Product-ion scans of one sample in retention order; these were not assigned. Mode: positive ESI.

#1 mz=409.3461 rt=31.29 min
mz        rel. int.
69.070    1
83.085    1
228.233   5
229.236   1
240.151   1
409.348   100

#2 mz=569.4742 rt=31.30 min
mz        rel. int.
187.040   7
233.052   2
236.016   3
237.023   34
239.145   3
240.152   11
247.065   3
311.202   3
327.198   3
332.109   1
345.176   1
350.122   2
353.250   2
355.228   22
356.233   3
369.157   2
403.194   1
404.203   13
405.211   100
406.214   12
409.348   3
569.476   98

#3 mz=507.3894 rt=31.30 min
mz        rel. int.
71.086    7
77.005    6
80.948    7
83.085    3
85.101    7
95.016    2
121.032   3
122.097   4
215.183   3
226.217   17
245.192   3
263.205   100
264.209   16
265.205   3
308.295   15
309.300   3
339.204   7
369.354   3
387.366   26
388.370   5
407.220   2
507.392   3

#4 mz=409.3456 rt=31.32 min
mz        rel. int.
69.070    1
71.086    2
85.101    1
95.085    1
228.234   6
229.235   1
240.151   1
241.159   1
409.348   100

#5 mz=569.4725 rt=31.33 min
mz        rel. int.
182.154   1
185.114   2
187.041   4
233.053   1
236.014   2
237.023   25
239.021   1
239.146   2
240.152   9
327.198   1
343.160   1
355.229   19
356.232   2
369.156   2
370.155   1
387.364   1
404.204   15
405.211   80
406.213   10
407.211   1
409.347   4
569.476   100

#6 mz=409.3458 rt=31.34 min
mz        rel. int.
71.086    1
85.101    1
97.102    1
228.233   6
229.234   1
240.153   1
242.247   1
409.348   100

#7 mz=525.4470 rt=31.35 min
mz        rel. int.
101.071   1
142.098   1
192.997   2
311.204   1
360.177   1
361.185   13
362.187   2
387.368   1
523.602   1
525.449   100

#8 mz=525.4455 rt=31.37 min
mz        rel. int.
101.071   1
142.098   1
192.996   3
360.176   1
361.184   14
362.188   1
387.365   1
523.362   1
525.450   100

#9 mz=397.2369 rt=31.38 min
mz        rel. int.
69.069    2
71.085    3
81.069    3
84.081    2
85.101    2
88.077    2
95.087    3
100.075   2
112.112   2
198.149   3
215.034   3
226.216   4
284.295   5
312.295   2
340.358   100
341.362   18
342.365   2
357.322   2
394.347   9
394.380   1
395.336   2
397.238   18

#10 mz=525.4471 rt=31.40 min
mz        rel. int.
142.098   1
192.996   3
360.178   1
361.185   18
362.188   2
387.365   1
525.449   100

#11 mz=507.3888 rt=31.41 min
mz        rel. int.
71.086    4
77.005    6
80.948    2
85.101    3
121.032   1
122.097   1
217.162   3
226.217   7
227.221   1
243.243   2
245.194   3
263.204   100
264.207   14
265.200   5
307.311   1
308.296   8
309.298   2
339.203   6
340.206   1
387.367   10
388.368   2
507.390   3

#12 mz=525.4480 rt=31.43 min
mz        rel. int.
142.097   1
192.996   4
311.202   1
360.177   1
361.184   21
362.188   2
387.366   1
525.450   100

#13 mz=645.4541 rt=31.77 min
mz        rel. int.
101.072   2
211.088   2
224.158   1
229.199   6
259.098   2
279.216   1
295.206   2
297.224   3
298.227   3
383.260   3
427.286   37
428.288   11
429.287   1
469.352   3
470.357   2
476.259   13
477.269   90
478.271   21
479.269   10
480.269   3
549.481   3
645.457   100

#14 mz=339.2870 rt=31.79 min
mz        rel. int.
95.085    3
97.100    2
100.076   2
101.058   1
105.034   2
123.116   2
125.058   1
125.096   2
153.128   2
186.060   2
214.218   1
225.041   2
235.132   1
244.058   1
277.218   1
283.115   2
291.186   1
296.232   2
299.062   4
323.199   2
337.233   2
339.288   100

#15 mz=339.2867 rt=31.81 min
mz        rel. int.
69.070    2
71.083    1
83.085    5
88.076    3
95.083    2
97.102    5
107.048   2
111.082   1
111.118   2
133.102   1
139.988   2
149.133   1
191.186   1
205.193   1
213.131   1
214.217   1
215.087   2
227.143   1
249.928   1
279.267   1
299.063   5
339.288   100

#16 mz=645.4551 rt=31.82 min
mz        rel. int.
89.060    1
101.071   2
211.088   2
227.126   2
229.199   4
230.202   2
263.238   1
282.201   2
297.226   2
311.201   1
383.261   2
399.256   2
427.286   34
428.290   8
429.292   2
469.351   3
476.260   11
477.269   77
478.272   19
479.268   9
480.264   2
645.456   100

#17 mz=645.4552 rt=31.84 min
mz        rel. int.
101.072   2
199.095   1
199.132   1
211.086   2
227.124   1
229.199   6
263.203   2
282.201   2
295.207   2
297.226   4
399.255   2
427.286   36
428.290   8
429.287   3
469.352   2
476.260   10
477.269   76
478.272   21
479.266   7
480.269   3
549.478   2
645.457   100

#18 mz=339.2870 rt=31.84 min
mz        rel. int.
69.070    2
71.086    2
95.084    3
97.064    3
102.092   2
109.101   2
116.104   2
134.095   2
173.130   2
178.883   2
184.167   2
199.096   2
202.040   2
225.044   2
234.028   2
235.060   2
249.256   2
282.275   2
294.318   2
311.163   2
323.166   2
339.288   100

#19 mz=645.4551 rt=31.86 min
mz        rel. int.
101.072   2
142.098   1
211.088   2
229.199   4
231.194   1
282.197   2
295.206   2
297.226   1
298.231   1
383.260   2
399.253   2
427.286   31
428.290   7
429.281   2
469.352   3
476.261   7
477.269   80
478.271   20
479.268   7
480.270   2
549.478   1
645.457   100

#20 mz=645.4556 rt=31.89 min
mz        rel. int.
85.101    1
101.071   1
199.132   1
211.088   1
229.198   4
230.202   2
260.164   1
282.200   1
295.206   2
297.224   2
383.258   1
427.286   24
428.290   9
429.289   2
469.352   4
476.260   11
477.269   85
478.272   20
479.267   8
480.269   3
549.480   2
645.457   100

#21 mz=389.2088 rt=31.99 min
mz        rel. int.
57.070    13
69.070    9
71.086    98
72.090    6
83.085    2
85.101    68
86.105    3
91.055    6
92.057    2
97.101    6
99.116    3
107.087   2
219.178   48
220.182   7
221.174   3
223.066   2
296.332   10
297.337   4
309.131   3
386.297   2
387.366   100
389.210   27

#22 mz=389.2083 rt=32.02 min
mz        rel. int.
57.070    15
58.073    3
69.070    6
71.086    90
72.089    8
83.085    10
84.080    2
85.102    63
86.105    10
91.055    4
97.101    4
99.118    6
143.016   3
149.024   4
219.179   52
220.180   8
225.044   3
296.330   12
387.273   3
387.303   2
387.366   100
389.210   34

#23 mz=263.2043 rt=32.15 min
mz        rel. int.
55.055    9
57.070    8
62.990    7
69.070    9
71.086    43
77.006    100
78.009    14
80.947    13
85.103    29
90.976    7
120.045   25
137.008   10
145.102   8
175.119   8
219.115   9
223.181   7
229.087   8
243.155   8
246.210   8
261.131   7
261.162   12
263.207   10

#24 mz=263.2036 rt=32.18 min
mz        rel. int.
71.085    79
77.006    100
83.048    10
84.960    8
85.102    21
98.984    15
101.072   9
107.086   8
111.117   8
120.043   16
123.965   8
133.068   8
139.110   8
152.996   8
173.029   10
190.033   12
220.181   9
229.173   9
234.078   9
260.165   14
261.133   8
263.206   18

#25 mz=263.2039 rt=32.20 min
mz        rel. int.
71.086    22
72.091    9
77.005    100
79.055    7
83.087    6
85.101    18
95.015    5
96.944    6
109.104   5
120.045   12
121.966   6
169.075   5
190.031   12
205.076   8
232.082   5
233.070   17
234.079   7
235.229   6
236.144   5
244.080   6
261.132   14
263.203   11

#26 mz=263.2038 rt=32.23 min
mz        rel. int.
57.070    22
71.085    100
77.006    65
83.049    9
85.103    17
86.104    19
90.977    10
94.073    10
95.016    10
96.977    9
111.115   10
120.044   18
126.092   17
148.963   10
190.035   20
191.109   9
205.077   12
224.096   10
225.045   9
248.235   12
261.205   17
263.203   18

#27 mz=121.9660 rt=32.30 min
mz        rel. int.
62.928    3
64.928    5
65.038    32
66.046    4
75.949    2
79.025    2
79.054    16
80.050    5
81.057    2
82.064    8
91.965    2
92.050    100
93.046    5
93.057    6
94.047    3
94.064    6
95.068    3
101.958   3
106.065   9
107.073   11
120.044   24
121.966   4

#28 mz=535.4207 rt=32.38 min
mz        rel. int.
61.011    3
71.086    9
75.025    2
85.101    3
88.076    2
101.071   3
203.070   2
214.890   48
215.889   2
216.886   6
229.199   100
230.203   18
231.197   4
232.198   2
282.279   2
364.187   2
373.239   2
469.351   2
495.367   1
497.303   1
532.389   1
533.483   5

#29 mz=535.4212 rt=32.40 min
mz        rel. int.
61.011    4
71.085    7
83.086    1
85.102    5
88.076    2
101.071   5
113.133   1
203.074   2
214.890   41
215.890   2
216.884   6
229.199   100
230.202   14
231.195   3
257.115   2
282.278   2
283.264   1
299.305   1
364.182   1
469.351   2
497.305   1
533.482   3

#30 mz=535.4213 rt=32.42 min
mz        rel. int.
57.070    2
61.011    3
71.085    7
83.086    2
85.101    5
88.077    2
90.978    1
101.071   4
214.890   41
215.889   1
216.886   5
229.199   100
230.203   14
231.195   4
232.198   1
254.285   2
257.113   2
364.184   2
365.181   1
469.355   2
495.272   3
533.484   5

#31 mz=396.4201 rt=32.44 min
mz        rel. int.
67.053    1
69.069    1
71.086    2
81.070    2
89.059    2
90.978    1
109.103   2
130.159   4
137.131   1
189.003   1
217.163   1
263.202   1
286.260   1
297.264   1
311.298   2
323.255   1
340.357   4
341.362   4
357.150   2
385.184   1
394.349   19
396.421   100

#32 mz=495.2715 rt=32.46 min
mz        rel. int.
57.070    8
71.086    24
85.102    8
97.100    5
101.072   11
111.045   7
111.116   6
161.024   15
214.891   13
233.157   5
263.124   6
327.195   6
328.202   12
329.212   100
330.215   17
340.357   32
343.230   5
351.216   5
378.314   10
392.332   21
493.347   5
495.271   19

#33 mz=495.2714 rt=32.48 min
mz        rel. int.
83.085    6
90.978    6
101.071   17
124.050   6
133.088   8
161.024   21
169.079   8
212.239   8
231.104   8
299.241   6
327.198   12
328.204   12
329.213   100
330.216   12
340.357   46
343.226   12
392.332   17
393.334   9
434.378   6
451.398   6
493.458   11
495.271   31

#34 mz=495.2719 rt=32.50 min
mz        rel. int.
71.085    9
85.101    8
89.060    13
97.101    12
101.071   31
129.055   8
161.025   18
217.080   8
229.199   8
233.157   10
243.135   8
328.206   20
329.212   100
330.217   19
331.214   8
340.358   29
378.313   8
380.423   8
392.334   11
393.336   9
493.424   10
495.271   62

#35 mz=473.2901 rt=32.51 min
mz        rel. int.
71.085    10
77.006    10
101.071   6
109.064   5
181.123   6
195.099   8
217.163   11
233.154   76
234.157   10
261.147   5
277.143   7
289.220   5
303.123   5
307.231   100
308.233   15
309.237   4
313.217   9
325.220   5
359.188   5
432.418   7
436.368   5
471.367   21

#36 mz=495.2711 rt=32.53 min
mz        rel. int.
57.070    8
71.087    9
85.102    9
101.071   10
111.044   7
161.025   10
233.154   7
243.136   8
256.230   9
263.123   7
315.235   8
327.192   7
328.208   17
329.212   100
330.217   11
340.358   34
378.317   14
392.330   17
435.383   8
455.327   9
493.350   11
495.275   44

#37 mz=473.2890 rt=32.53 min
mz        rel. int.
71.086    10
77.006    13
83.086    5
111.080   5
167.144   4
195.100   5
207.102   3
217.163   9
233.155   35
234.157   10
261.150   3
263.204   6
277.143   5
289.219   7
303.128   4
307.231   100
308.232   13
313.216   4
315.160   6
432.419   4
470.354   4
471.367   13

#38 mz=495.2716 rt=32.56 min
mz        rel. int.
71.085    7
85.101    10
101.071   10
161.025   6
233.152   4
328.205   18
329.213   100
330.217   10
331.211   8
340.359   18
341.363   4
343.226   7
378.314   4
392.335   6
406.347   5
439.211   9
440.213   4
453.378   4
455.334   3
493.354   4
493.457   5
495.272   13

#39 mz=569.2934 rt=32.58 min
mz        rel. int.
101.071   8
187.041   7
224.984   4
229.199   9
236.015   5
237.024   33
240.153   5
263.089   9
323.093   33
324.095   6
325.091   21
325.106   15
327.107   7
351.124   10
355.228   14
401.107   36
402.113   5
403.104   25
404.202   10
405.211   100
406.215   8
569.296   25

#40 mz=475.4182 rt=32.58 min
mz        rel. int.
71.085    6
77.006    18
85.102    3
90.976    2
97.065    2
101.071   3
108.047   2
109.100   2
111.080   2
217.163   11
233.154   17
234.159   3
235.174   4
261.151   2
263.206   2
307.231   100
308.234   16
309.229   6
432.423   3
433.100   2
473.345   14
473.384   4

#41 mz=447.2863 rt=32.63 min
mz        rel. int.
57.071    3
61.011    9
71.085    11
73.047    2
81.069    2
85.101    10
109.103   3
111.118   2
135.118   3
228.233   8
229.199   100
230.202   14
231.195   3
255.135   2
395.218   4
409.348   7
410.436   41
411.444   2
444.337   3
445.321   2
445.348   4
447.288   83

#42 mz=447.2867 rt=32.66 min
mz        rel. int.
61.011    7
69.070    2
71.085    7
81.070    2
85.101    8
95.085    4
97.102    5
123.116   2
228.232   5
229.199   89
230.203   12
255.134   3
259.240   2
391.338   2
395.217   2
408.417   5
409.349   4
410.435   28
411.439   3
444.341   2
445.346   4
447.288   100

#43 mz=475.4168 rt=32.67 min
mz        rel. int.
71.085    3
77.006    13
81.070    2
89.060    1
97.101    1
108.044   2
195.099   2
217.163   10
229.199   1
233.156   2
235.173   3
245.193   3
263.205   3
289.222   2
290.222   1
307.230   100
308.234   15
309.228   5
352.266   1
435.361   1
473.345   9
473.379   2

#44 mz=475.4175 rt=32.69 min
mz        rel. int.
71.086    5
77.006    15
85.100    1
88.075    2
89.059    2
97.101    2
108.043   1
217.162   10
219.177   1
229.199   1
233.154   3
235.173   3
245.195   3
263.204   2
289.220   4
307.231   100
308.235   20
309.232   4
310.231   2
433.103   1
473.347   7
473.380   2

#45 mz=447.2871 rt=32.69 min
mz        rel. int.
61.011    4
71.086    10
75.026    2
81.070    3
83.087    2
85.101    7
95.085    2
97.101    3
101.072   2
189.163   2
228.231   3
229.199   77
230.202   11
231.195   5
311.127   2
387.366   2
395.223   3
409.347   9
410.437   40
444.341   4
445.345   5
447.288   100

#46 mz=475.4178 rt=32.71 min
mz        rel. int.
71.086    2
77.006    15
79.001    1
85.102    3
89.060    1
108.044   2
109.102   2
217.162   12
218.166   1
219.178   1
229.198   1
233.155   2
235.174   1
245.193   3
263.204   3
289.219   4
307.231   100
308.233   19
309.227   6
436.366   1
473.347   9
473.378   3

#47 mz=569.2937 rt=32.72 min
mz        rel. int.
101.071   10
229.199   14
230.203   7
237.023   17
263.089   12
323.093   69
324.097   14
325.090   35
325.107   35
326.112   8
327.107   16
341.104   19
343.104   11
351.123   14
355.230   13
401.107   100
402.110   18
403.105   51
404.106   13
405.211   77
406.215   8
569.295   50

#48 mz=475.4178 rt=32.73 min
mz        rel. int.
71.085    1
77.006    13
79.001    2
85.101    1
89.060    2
217.162   13
233.153   2
235.174   4
245.194   3
263.204   3
289.221   3
307.231   100
308.234   23
309.229   5
435.364   1
473.346   4
473.382   1

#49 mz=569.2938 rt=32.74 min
mz        rel. int.
101.071   12
229.199   18
237.023   12
263.090   13
265.105   10
323.093   86
324.098   12
325.090   32
325.108   42
326.111   10
327.104   13
341.105   18
343.100   9
351.125   18
355.228   18
401.107   100
402.108   17
403.105   56
404.106   8
405.210   84
406.214   8
569.294   48

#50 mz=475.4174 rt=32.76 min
mz        rel. int.
57.070    1
71.085    4
77.006    11
85.101    2
89.059    2
108.044   1
217.162   11
233.154   2
235.173   1
245.194   4
263.205   2
289.220   3
307.231   100
308.234   18
309.228   6
433.103   1
473.346   4

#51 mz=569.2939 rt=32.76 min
mz        rel. int.
101.071   15
187.040   9
224.983   12
229.199   23
237.023   21
240.151   9
263.090   19
323.092   82
324.097   11
325.091   51
325.108   43
327.107   18
341.103   25
351.124   15
355.230   16
383.095   9
401.107   100
402.109   23
403.105   65
404.107   13
405.210   56
569.294   59

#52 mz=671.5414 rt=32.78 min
mz        rel. int.
71.085    2
87.044    3
89.059    3
95.086    2
101.071   2
117.096   2
142.096   2
205.120   2
211.086   6
223.065   3
227.126   2
282.250   2
283.263   9
309.281   2
356.074   3
427.307   2
453.358   2
505.336   2
603.496   10
604.495   2
669.559   2
671.544   100

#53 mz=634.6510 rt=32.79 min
mz        rel. int.
101.072   3
117.091   1
211.087   7
229.198   2
237.024   2
255.234   1
283.263   2
294.821   2
309.279   2
311.294   2
354.327   1
354.338   2
366.374   35
367.377   10
368.388   3
404.203   2
405.210   4
406.210   1
497.401   2
631.439   1
632.611   1
634.651   100

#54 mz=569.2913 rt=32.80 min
mz        rel. int.
101.071   15
229.200   23
237.023   15
265.106   7
323.093   80
324.096   17
325.091   43
325.108   40
326.095   7
327.106   17
341.103   21
351.122   11
353.121   10
355.230   15
401.106   100
402.108   21
403.104   57
404.111   8
404.204   10
405.211   88
406.214   10
569.294   54

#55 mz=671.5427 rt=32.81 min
mz        rel. int.
71.086    3
89.059    3
90.977    1
117.093   3
193.124   1
211.088   4
225.041   2
233.176   1
283.261   3
300.067   1
355.071   2
359.028   2
373.212   1
397.224   1
483.368   2
603.495   9
604.500   2
669.452   2
669.500   1
669.523   2
669.572   2
671.543   100

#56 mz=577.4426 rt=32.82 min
mz        rel. int.
71.086    12
101.071   98
229.199   79
230.202   18
300.950   18
302.943   20
304.940   20
307.231   100
308.236   19
308.334   12
340.359   12
355.285   33
377.233   13
377.264   20
383.316   38
405.214   16
405.299   33
406.211   20
407.211   26
411.346   24
575.418   25
577.442   51

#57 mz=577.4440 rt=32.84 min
mz        rel. int.
71.086    14
101.071   88
155.143   16
229.199   85
300.949   23
302.942   22
307.231   100
308.232   24
340.355   16
355.285   21
377.228   18
383.315   46
384.319   18
405.298   30
406.215   28
407.207   29
411.347   26
433.293   16
574.534   14
575.412   21
575.540   15
577.446   48

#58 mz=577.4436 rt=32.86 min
mz        rel. int.
85.101    15
101.071   91
229.199   91
300.950   19
302.944   16
307.231   100
308.331   11
340.359   17
355.286   14
356.228   10
361.213   11
377.265   11
383.316   47
405.209   15
405.297   20
406.216   22
407.208   11
411.347   17
412.350   10
575.399   15
575.414   20
577.443   40

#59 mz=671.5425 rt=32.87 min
mz        rel. int.
59.049    1
73.048    2
90.977    2
101.071   1
111.119   1
117.091   2
211.086   4
227.128   3
229.199   1
283.261   4
299.059   1
309.281   1
311.300   1
313.197   1
355.071   2
356.072   2
415.238   2
505.343   1
537.391   1
603.494   8
604.504   3
671.544   100

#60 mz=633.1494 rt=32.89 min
mz        rel. int.
73.047    4
101.072   5
211.086   8
223.064   5
224.064   3
229.198   3
237.024   3
283.051   3
285.011   5
287.007   6
299.062   6
355.071   10
356.069   13
357.069   21
358.069   10
359.068   4
361.024   3
366.374   80
367.378   22
368.384   6
405.211   7
633.151   100

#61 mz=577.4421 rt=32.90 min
mz        rel. int.
85.101    10
101.071   41
155.145   5
229.199   100
230.202   14
282.281   6
302.942   10
304.940   7
307.230   44
308.234   18
308.334   7
355.285   16
356.286   5
377.268   11
378.269   6
383.316   25
405.300   13
406.213   14
411.348   11
433.328   7
575.411   8
577.445   31

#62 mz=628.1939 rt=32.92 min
mz        rel. int.
73.047    10
207.032   5
223.064   36
224.065   7
225.044   7
225.061   5
267.000   14
281.052   13
285.010   24
286.011   5
297.082   4
299.062   24
300.063   5
341.018   9
355.070   100
356.071   32
357.069   21
358.069   5
359.029   20
360.030   7
361.027   5
371.102   9

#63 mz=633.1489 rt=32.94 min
mz        rel. int.
73.047    3
223.064   5
224.064   2
225.062   3
267.000   2
268.997   2
285.010   3
286.011   2
287.008   3
299.063   3
300.063   2
301.062   2
355.070   7
356.071   8
357.069   14
358.069   7
359.066   3
360.029   2
361.027   3
366.374   8
367.376   2
633.150   100

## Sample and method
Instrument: maXis
Run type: blank
Data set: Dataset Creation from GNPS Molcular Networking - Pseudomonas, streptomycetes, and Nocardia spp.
